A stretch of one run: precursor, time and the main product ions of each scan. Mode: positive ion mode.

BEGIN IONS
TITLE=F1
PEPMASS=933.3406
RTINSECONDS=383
95.0433 26
121.0975 32
133.0581 26
147.1208 43
149.0938 28
227.1259 28
256.1202 26
265.1703 32
300.2923 28
337.0945 52
369.2968 26
469.0409 73
513.2794 30
519.1269 37
595.1835 29
614.2653 25
615.1312 30
616.2554 31
617.1849 27
619.2234 999
619.7216 25
620.2250 535
620.3642 31
620.5128 32
621.2295 124
621.3133 32
622.2370 35
623.1996 27
637.2353 185
638.2482 69
657.6832 25
669.3650 27
674.9108 26
691.3306 46
753.3489 25
861.5870 27
END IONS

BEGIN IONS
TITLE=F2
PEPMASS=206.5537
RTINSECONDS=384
78.0333 64
92.9826 107
95.0415 83
105.0293 726
105.0490 125
106.0291 78
128.0558 68
149.1304 68
150.0614 158
160.9871 522
161.9949 74
165.9728 130
178.9961 325
180.0000 88
184.0016 100
197.0096 999
199.0367 116
201.0006 168
202.0092 180
END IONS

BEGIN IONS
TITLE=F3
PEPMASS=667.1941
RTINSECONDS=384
125.0944 22
133.0979 30
151.1086 36
187.1066 21
227.1205 33
239.1468 28
334.1001 69
337.1024 594
337.1899 23
338.1048 129
339.1055 62
351.1194 207
351.1777 79
351.2103 35
352.1196 38
353.0772 999
353.1501 21
354.0793 147
355.0816 128
355.2169 28
355.2789 51
356.1729 21
356.2787 27
369.1935 31
371.2202 21
373.2236 156
389.0942 23
391.2343 103
458.3389 21
503.2350 20
665.3459 29
665.4490 50
END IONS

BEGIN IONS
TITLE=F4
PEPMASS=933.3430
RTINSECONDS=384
81.0643 40
209.1267 50
231.1129 38
245.0435 42
257.1438 43
267.1212 48
271.1597 55
306.1750 37
326.2755 40
337.0984 90
338.1082 60
341.0909 37
353.0831 38
391.2242 61
455.2283 41
471.2003 47
489.0740 40
509.2007 39
535.0034 40
541.1959 52
585.2340 46
617.2502 41
618.3447 58
619.2219 999
620.2294 350
621.1050 39
621.2256 101
621.3640 50
623.2831 51
637.2266 170
638.2375 86
704.2531 38
752.1017 37
773.8172 38
857.4788 38
905.4556 46
END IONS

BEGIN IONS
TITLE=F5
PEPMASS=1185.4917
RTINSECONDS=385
155.1022 40
183.1003 39
238.1301 43
258.1533 44
284.2322 39
302.1698 33
337.0998 148
387.2201 36
396.3807 41
399.9281 33
433.2042 36
511.4084 44
538.2789 35
555.3275 43
559.2449 41
569.5375 51
623.3067 36
625.3038 36
657.2462 42
673.1366 44
675.1804 44
743.3579 62
746.3689 50
747.8779 35
803.3759 44
846.0119 37
854.9248 62
869.2281 33
923.4410 37
924.4403 34
1005.6486 42
1044.4747 34
1104.4977 81
1125.4875 59
1180.5620 35
1185.4982 999
END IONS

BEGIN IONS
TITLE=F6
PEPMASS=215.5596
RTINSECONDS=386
71.9453 76
77.0307 81
105.0290 974
106.0360 53
119.0816 80
147.9807 111
158.1095 60
159.0601 58
160.9883 246
161.9952 86
163.0224 67
165.0490 56
165.9890 53
178.9988 712
180.0071 48
184.0035 186
196.9817 43
197.0083 999
198.0106 103
202.0101 304
203.9763 43
207.0172 75
209.0553 53
END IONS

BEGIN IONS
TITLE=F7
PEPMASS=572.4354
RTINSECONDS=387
108.0691 23
125.0923 31
133.0826 99
149.0554 170
163.0675 34
171.1096 29
177.1096 25
181.1117 23
182.0378 24
185.0820 24
189.1051 28
211.1283 21
221.1190 20
245.1175 22
247.1363 24
259.0939 52
261.1074 455
268.0616 20
313.2764 38
314.2781 32
337.1018 999
338.1055 122
345.0592 27
401.2918 22
477.2300 21
END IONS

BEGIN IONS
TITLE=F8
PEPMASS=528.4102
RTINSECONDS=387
89.0466 87
105.0286 245
149.0553 999
151.1084 94
160.9856 143
177.1073 180
193.0430 88
215.0293 167
215.0632 87
225.1403 99
227.0554 99
229.0934 101
245.0674 211
249.0382 87
263.0797 346
264.0815 122
267.0497 124
275.1952 95
301.0953 649
304.1822 100
307.1092 99
309.1138 94
319.1040 702
321.0931 91
334.1000 455
337.1076 128
355.1005 130
365.2007 127
371.0760 85
371.2164 128
389.0839 117
432.0976 92
475.0976 86
493.1099 236
525.1740 437
526.1766 505
END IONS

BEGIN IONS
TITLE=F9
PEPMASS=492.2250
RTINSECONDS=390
105.0294 109
149.0557 260
160.9825 20
267.0496 38
285.0648 42
326.1559 25
326.6654 20
334.0922 999
335.0915 87
335.1653 23
336.0897 53
371.0792 51
389.0904 28
475.1039 89
476.1081 40
477.1031 20
489.3360 270
490.3416 157
END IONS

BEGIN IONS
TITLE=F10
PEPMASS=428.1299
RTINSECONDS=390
105.0289 185
131.0811 64
147.1147 51
149.0547 535
149.1153 56
153.0902 56
158.0759 54
165.0114 51
166.0796 51
181.0352 114
197.0086 51
209.0452 50
210.0547 55
215.0193 146
219.0569 111
225.1622 50
231.0613 57
245.0294 117
246.0342 61
257.0816 89
263.0443 205
271.0708 999
272.0775 96
274.1465 47
275.0833 48
275.1588 47
285.0715 113
295.2220 63
338.1396 59
351.1836 47
352.1537 56
355.1104 53
367.1598 48
425.2571 48
426.2340 60
428.1323 51
END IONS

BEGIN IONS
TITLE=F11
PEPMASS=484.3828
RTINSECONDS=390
85.0965 91
93.0719 92
95.0812 89
105.0289 512
123.1091 74
149.0564 999
150.0612 273
152.0650 103
160.0430 79
177.1064 89
201.0757 76
233.0311 78
245.0712 138
249.1901 104
269.0861 123
326.1063 358
327.1932 95
331.0970 137
335.2246 79
340.2476 82
346.9381 98
355.0965 158
356.0972 93
361.2355 85
364.2207 102
365.1347 89
373.1223 92
378.0344 92
417.3927 86
432.0868 84
445.2884 94
450.3083 80
459.1245 336
459.1884 100
460.1282 290
461.1269 77
END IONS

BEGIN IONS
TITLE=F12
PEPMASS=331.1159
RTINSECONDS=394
77.0343 24
105.0290 992
106.0315 81
121.0245 598
122.0272 52
149.0560 999
150.0594 88
165.0521 181
END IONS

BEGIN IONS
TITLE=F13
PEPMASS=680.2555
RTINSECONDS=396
233.0791 43
337.1019 446
338.1055 100
353.1029 45
365.1337 999
366.1364 233
367.1415 29
END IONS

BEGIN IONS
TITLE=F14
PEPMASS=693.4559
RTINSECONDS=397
99.0334 67
133.0788 82
177.1126 72
209.1072 84
222.1223 63
225.1208 71
253.1781 68
277.2164 97
279.7051 62
311.1984 69
337.1023 316
347.2478 81
351.2088 75
355.1544 60
355.2230 78
365.1327 999
366.1386 79
379.1080 101
381.1093 87
381.2124 100
387.1606 69
397.1218 110
397.2809 68
403.2079 76
409.7995 66
415.2511 109
443.2827 129
481.7067 71
485.1610 70
524.2497 73
620.3889 76
643.5954 67
690.2895 85
691.3539 88
691.4105 83
693.4477 77
END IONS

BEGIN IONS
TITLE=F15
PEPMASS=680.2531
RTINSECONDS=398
337.1022 450
338.1071 72
351.1178 44
365.1342 999
366.1374 211
367.1360 42
END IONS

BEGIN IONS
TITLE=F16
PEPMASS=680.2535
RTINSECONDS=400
337.1027 406
338.1052 83
339.1054 28
351.1183 858
352.1208 188
353.1209 30
365.1338 999
366.1379 211
END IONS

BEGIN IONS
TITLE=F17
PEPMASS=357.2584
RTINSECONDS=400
83.0441 37
91.0498 93
97.0581 44
105.0283 999
107.0786 37
137.0530 39
141.0542 39
149.0550 73
163.0739 230
168.9916 37
177.0855 79
181.0311 47
193.0969 42
194.9444 36
202.0171 55
206.0263 31
213.1297 39
236.9948 43
270.2629 32
297.1339 54
297.1748 35
303.1067 36
313.2116 36
319.2059 42
323.1937 37
323.2337 34
331.2357 65
333.2477 34
338.2282 34
354.3599 37
357.2588 290
END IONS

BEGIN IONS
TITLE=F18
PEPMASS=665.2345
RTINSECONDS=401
335.1224 23
337.1028 679
338.1052 140
345.1810 57
351.1183 999
352.1220 215
353.1221 28
END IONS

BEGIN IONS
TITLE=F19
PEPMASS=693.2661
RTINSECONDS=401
133.0831 49
147.0780 27
177.1082 22
351.1185 511
352.1200 125
365.1341 999
365.1903 22
366.1375 179
367.1375 30
END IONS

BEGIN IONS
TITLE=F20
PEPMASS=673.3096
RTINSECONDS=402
133.0822 20
149.0557 36
163.0723 101
289.1134 56
345.1776 999
346.1799 168
351.1186 165
352.1190 55
END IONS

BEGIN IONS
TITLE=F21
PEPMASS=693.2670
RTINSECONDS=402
133.0798 43
149.0562 22
163.0674 23
177.1098 43
247.2023 27
351.1175 637
352.1206 98
353.1249 27
365.1337 999
366.1349 259
381.1949 23
END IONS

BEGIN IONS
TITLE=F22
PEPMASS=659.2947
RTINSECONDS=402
89.0534 31
133.0823 26
149.0556 123
150.0606 22
163.0720 108
267.1287 20
289.1129 48
323.1931 35
331.1877 23
335.1259 57
337.1001 127
338.1079 30
345.1778 999
346.1792 193
347.1800 33
351.1167 69
END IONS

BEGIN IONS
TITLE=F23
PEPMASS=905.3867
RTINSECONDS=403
81.0666 66
169.0819 53
177.1506 53
209.1212 53
219.1199 54
233.1423 47
237.1678 49
247.1463 51
263.1573 59
269.1530 71
275.1326 57
337.1367 52
347.1736 50
350.1823 51
351.1168 49
367.1499 47
379.2047 49
404.2332 54
406.2168 73
407.2381 58
428.3461 45
469.2049 52
511.6564 44
545.0693 63
575.3190 50
577.3175 44
647.1916 49
669.4016 46
726.7018 51
760.9808 52
785.3392 54
845.3663 79
882.8257 51
902.5370 47
903.5472 52
905.3884 999
END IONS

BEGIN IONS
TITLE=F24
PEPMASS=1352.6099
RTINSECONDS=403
205.1227 124
273.1614 114
309.1622 110
319.1746 124
337.1110 260
338.1058 186
365.1375 306
402.2112 124
435.2677 150
436.4597 106
457.1993 126
514.2894 111
539.1793 121
573.3234 106
657.3372 116
675.3494 181
682.8969 109
704.4350 147
735.3649 114
761.4423 110
795.3956 392
796.4137 159
855.4050 176
892.9050 130
893.2006 114
915.4378 343
975.4619 367
1003.9867 116
1035.4772 150
1138.7788 117
1215.5386 172
1216.5522 285
1275.5355 179
1275.5865 172
1276.5616 394
1352.6150 999
END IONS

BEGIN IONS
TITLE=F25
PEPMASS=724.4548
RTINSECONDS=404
87.0385 151
89.0548 144
117.0869 127
121.0621 107
124.0785 122
133.0829 999
134.0836 104
165.0928 112
175.0951 146
177.1079 672
191.1049 90
221.1355 373
232.1291 148
237.1330 101
245.0721 88
247.2019 147
248.2070 86
254.1349 104
255.1546 92
265.1578 105
283.1714 171
291.2332 264
337.0966 100
351.1172 243
353.2266 128
397.1264 165
397.2522 144
399.1333 87
407.1525 141
409.1217 405
410.1247 142
429.2382 90
451.2289 100
512.7427 110
585.3863 86
724.4464 110
END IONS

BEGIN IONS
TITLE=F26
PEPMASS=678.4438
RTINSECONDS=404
89.0550 42
131.0624 28
133.0813 200
165.0871 22
166.0856 25
175.0940 36
177.1086 150
188.1001 28
210.1103 25
221.1354 58
232.1285 22
247.2029 47
273.2185 27
291.2280 74
292.2356 26
311.2025 29
327.2057 25
330.7344 23
337.1021 431
338.1039 68
351.1172 259
352.1238 47
365.1349 999
365.2232 21
366.1368 164
408.2077 20
451.2319 54
676.4084 32
END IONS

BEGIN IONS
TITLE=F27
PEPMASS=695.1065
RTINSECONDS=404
89.0538 193
113.0556 109
131.0670 166
133.0816 824
147.0752 97
155.0953 74
165.0852 224
175.0912 151
177.1081 456
188.0991 184
193.1164 102
199.0899 83
219.1201 110
221.1349 370
247.2011 294
253.1438 102
254.1383 122
261.2148 73
265.1553 94
273.2199 100
283.1750 126
289.2474 109
291.2284 438
292.2298 92
311.1963 78
327.1984 206
335.2562 125
351.1175 695
352.1197 146
353.2161 91
365.1338 999
366.1372 147
407.2055 152
451.2275 127
495.2515 130
539.2849 87
END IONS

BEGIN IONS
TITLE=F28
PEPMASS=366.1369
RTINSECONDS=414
105.0289 702
117.0886 137
160.9832 198
162.9917 132
163.0709 124
165.0793 114
167.0633 172
178.9917 170
181.0531 173
190.9490 126
219.0102 116
233.0393 177
278.1069 111
351.1365 130
366.1365 999
END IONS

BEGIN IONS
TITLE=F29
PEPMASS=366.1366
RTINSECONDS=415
81.0633 500
91.0585 692
95.8861 391
102.0568 373
105.0232 475
106.0325 999
120.9903 524
143.0820 385
150.0965 488
168.1463 776
169.0982 488
177.0090 349
178.9479 433
190.9496 789
193.0551 349
197.0059 530
215.0138 355
216.0305 506
231.1048 343
321.2363 506
327.1821 475
345.1945 530
364.2993 433
366.1401 740
END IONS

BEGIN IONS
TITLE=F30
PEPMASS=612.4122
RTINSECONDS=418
87.0399 94
89.0552 233
117.0880 56
121.0609 166
127.1436 70
131.0670 97
133.0819 999
134.0854 91
144.0731 86
147.0760 114
149.0924 66
165.0876 236
166.0886 96
175.0927 169
177.1086 692
178.1109 68
188.0989 119
191.1058 64
199.1225 113
209.1133 155
219.1205 91
221.1358 263
239.1479 57
247.2028 505
248.2066 72
265.1630 115
273.2185 145
283.1724 136
291.2294 678
292.2336 145
317.2450 75
335.2545 121
407.2014 107
451.2271 128
495.2555 121
603.8960 56
END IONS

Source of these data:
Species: Homo sapiens
Acquired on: maXis
Study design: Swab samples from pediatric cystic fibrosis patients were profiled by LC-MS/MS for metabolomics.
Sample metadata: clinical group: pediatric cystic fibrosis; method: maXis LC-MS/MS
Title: Pediatric CF samples
Accession: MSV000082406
